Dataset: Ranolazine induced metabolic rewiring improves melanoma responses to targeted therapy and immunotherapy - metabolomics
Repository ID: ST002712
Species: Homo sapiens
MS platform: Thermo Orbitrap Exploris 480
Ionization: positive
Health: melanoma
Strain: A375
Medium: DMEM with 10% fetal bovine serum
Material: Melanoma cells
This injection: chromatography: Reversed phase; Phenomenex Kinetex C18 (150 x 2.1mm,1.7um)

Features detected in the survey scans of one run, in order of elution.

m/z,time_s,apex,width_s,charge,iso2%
116.524,1,2.5e5,6,-,-
77.001,1,1.8e5,3,-,-
86.006,1,1.1e5,5,-,-
219.473,1,9.9e4,2,-,-
87.505,1,7.5e4,4,-,-
308.898,1,7.2e4,1,-,-
138.995,1,5.2e4,2,-,-
90.007,2,7.7e5,5,-,-
140.962,2,6.0e5,3,-,-
138.480,2,4.7e5,4,-,-
181.988,2,4.4e5,3,1,74
305.899,2,4.3e5,2,-,-
109.522,2,3.5e5,2,-,-
152.995,2,2.6e5,3,-,-
111.530,2,2.1e5,2,-,-
157.974,2,2.1e5,4,-,-
246.862,2,1.3e5,2,-,-
264.873,2,1.2e5,2,-,-
201.991,2,1.1e5,4,-,-
173.985,2,1.1e5,4,-,-
177.980,2,1.0e5,2,-,-
90.509,2,9.6e4,4,-,-
318.792,2,9.0e4,3,-,-
153.993,2,6.5e4,2,-,-
122.964,2,6.4e4,3,-,-
180.990,2,8.0e5,4,1,11
126.972,2,7.1e5,5,-,-
328.915,2,5.3e5,2,-,-
146.980,2,4.2e5,5,-,-
97.969,2,3.2e5,4,-,-
112.967,2,3.0e5,4,-,-
285.894,2,2.5e5,2,-,-
286.892,2,1.8e5,2,-,-
155.974,2,1.8e5,3,-,-
100.932,2,1.7e5,3,-,-
77.500,2,1.1e5,4,-,-
277.860,2,1.0e5,5,-,-
300.920,2,9.7e4,1,-,-
140.951,2,7.7e4,5,-,-
118.029,2,6.6e4,2,-,-
142.956,2,6.2e4,2,-,-
359.819,2,5.7e4,2,-,-
149.988,2,2.8e5,5,-,-
318.887,2,1.5e5,5,-,-
252.937,2,8.3e4,2,-,-
160.970,2,8.0e4,4,-,-
295.871,2,7.2e4,4,-,-
72.937,2,7.1e4,2,-,-
119.517,2,6.2e4,4,-,-
249.939,2,6.2e4,4,-,-
251.929,2,6.2e4,4,-,-
326.920,2,6.1e4,2,-,-
195.993,2,4.4e5,8,-,-
99.011,2,3.2e5,4,-,-
110.519,2,1.6e5,4,-,-
101.020,2,1.4e5,3,-,-
107.517,2,1.0e5,4,-,-
213.946,2,9.4e4,2,-,-
117.028,2,9.1e4,2,-,-
210.468,2,8.7e4,4,-,-
87.506,2,5.9e4,4,-,-
256.235,2,5.4e4,34,-,-
197.154,2,5.4e4,27,-,-
150.996,2,4.9e4,5,-,-
107.020,3,2.4e5,5,-,-
86.506,3,1.3e5,3,-,-
67.996,3,1.0e5,4,-,-
269.284,3,5.7e4,35,-,-
403.250,3,5.4e4,3,-,-
117.055,3,5.2e4,34,-,-
171.101,3,4.5e4,3,-,-
109.524,3,6.5e4,4,-,-
214.180,3,6.3e4,4,-,-
119.086,3,7.3e5,2,-,-
125.964,3,9.1e4,5,-,-
127.972,3,7.0e4,7,-,-
457.171,3,6.9e4,5,-,-
224.989,3,6.6e4,9,-,-
196.994,3,6.6e4,6,-,-
158.081,3,6.0e4,34,-,-
143.959,3,2.9e5,1,-,-
170.488,3,6.7e4,6,-,-
106.022,3,5.8e4,2,-,-
100.513,4,5.7e4,2,-,-
166.107,4,5.7e4,27,-,-
151.075,4,5.2e4,34,-,-
69.495,4,4.8e4,2,-,-
139.112,4,4.6e4,2,-,-
155.967,4,4.4e4,6,-,-
191.001,4,4.4e4,4,-,-
219.174,4,4.1e4,32,-,-
178.991,4,1.3e5,12,-,-
193.989,4,6.9e4,5,-,-
189.980,4,5.1e4,34,-,-
312.253,4,5.0e4,4,-,-
132.121,4,4.6e4,3,-,-
123.964,4,4.6e4,4,-,-
172.956,4,6.1e5,10,-,-
74.531,4,5.8e4,3,-,-
87.044,4,5.0e4,3,-,-
130.123,4,4.3e4,32,-,-
179.064,4,4.2e4,32,-,-
223.988,4,5.6e5,10,-,-
84.960,4,5.9e4,5,-,-
183.102,4,5.6e4,35,-,-
90.028,4,4.5e4,2,-,-
195.138,5,4.2e4,4,-,-
227.410,5,1.7e5,5,-,-
101.012,5,7.9e4,2,-,-
69.994,5,5.1e4,2,-,-
610.184,5,4.2e4,2,-,-
88.023,6,6.5e4,17,-,-
114.091,6,4.4e4,31,-,-
111.081,6,4.4e4,29,-,-
171.101,6,5.6e4,6,-,-
211.169,6,4.1e4,2,-,-
129.091,6,5.7e4,33,-,-
129.102,6,5.7e4,34,-,-
130.050,6,5.5e4,32,-,-
187.096,6,4.4e4,32,-,-
153.127,6,4.4e4,32,-,-
295.227,7,4.8e4,3,-,-
112.520,7,6.5e4,2,-,-
201.149,7,5.3e4,2,-,-
94.546,7,4.1e4,5,-,-
211.133,7,4.1e4,30,-,-
119.029,7,8.2e4,4,-,-
91.054,7,5.4e4,33,-,-
111.044,7,4.5e4,4,-,-
279.232,7,6.4e4,28,-,-
90.028,7,5.2e4,26,-,-
217.191,7,4.5e4,13,-,-
156.066,8,4.3e4,30,-,-
610.184,8,4.1e4,11,-,-
301.474,8,5.0e4,6,-,-
113.030,9,7.4e4,3,-,-
85.065,9,4.1e4,5,-,-
112.520,9,5.8e4,3,-,-
126.055,9,5.1e4,33,-,-
155.082,10,5.6e4,29,-,-
171.101,10,5.5e4,3,-,-
92.522,10,6.1e4,11,-,-
403.249,10,5.5e4,19,-,-
119.014,10,4.6e4,2,-,-
255.196,10,4.8e4,26,-,-
403.219,10,4.4e4,4,-,-
217.105,10,4.3e4,2,-,-
171.102,11,5.3e4,5,-,-
112.519,11,4.2e4,2,-,-
85.029,11,4.1e4,8,-,-
83.517,11,5.1e4,30,-,-
190.993,11,4.5e4,26,-,-
285.242,11,4.1e4,13,-,-
295.227,12,4.4e4,25,-,-
211.169,12,4.8e4,28,-,-
283.227,13,5.4e4,32,-,-
186.131,13,4.1e4,25,-,-
163.133,13,5.1e4,19,-,-
159.963,13,4.3e4,12,-,-
110.522,15,1.4e5,7,-,-
149.956,15,8.2e4,14,-,-
229.236,15,5.4e4,33,-,-
171.101,16,4.8e4,2,-,-
383.204,16,4.6e4,30,-,-
95.044,17,4.8e4,8,-,-
225.911,17,4.4e4,23,-,-
303.884,17,6.4e4,12,-,-
186.076,17,5.0e4,27,-,-
139.075,17,5.3e4,29,-,-
183.138,17,6.2e4,33,-,-
171.101,17,5.0e4,2,-,-
84.028,18,6.3e4,20,-,-
310.113,18,4.7e4,25,-,-
157.086,19,5.6e4,13,-,-
132.121,19,5.1e4,28,-,-
146.081,19,5.0e4,32,-,-
171.102,19,4.4e4,1,-,-
85.065,20,4.6e4,24,-,-
98.984,20,7.8e4,29,-,-
171.101,20,4.6e4,2,-,-
250.612,20,5.2e4,29,-,-
239.201,20,4.8e4,33,-,-
227.410,22,7.8e4,3,-,-
204.967,22,4.2e4,27,-,-
236.939,22,1.0e5,22,-,-
172.097,23,4.9e4,31,-,-
88.023,23,4.8e4,2,-,-
181.122,23,4.3e4,30,-,-
110.522,23,9.4e4,6,-,-
69.045,23,5.5e4,16,-,-
169.134,23,5.4e4,33,-,-
171.101,24,4.5e4,9,-,-
88.023,24,6.0e4,3,-,-
125.096,24,5.6e4,33,-,-
403.219,25,4.7e4,15,-,-
359.149,25,4.6e4,30,-,-
148.977,26,1.1e5,28,-,-
148.953,26,4.2e4,21,-,-
403.215,26,5.5e4,33,-,-
279.159,26,4.8e4,30,-,-
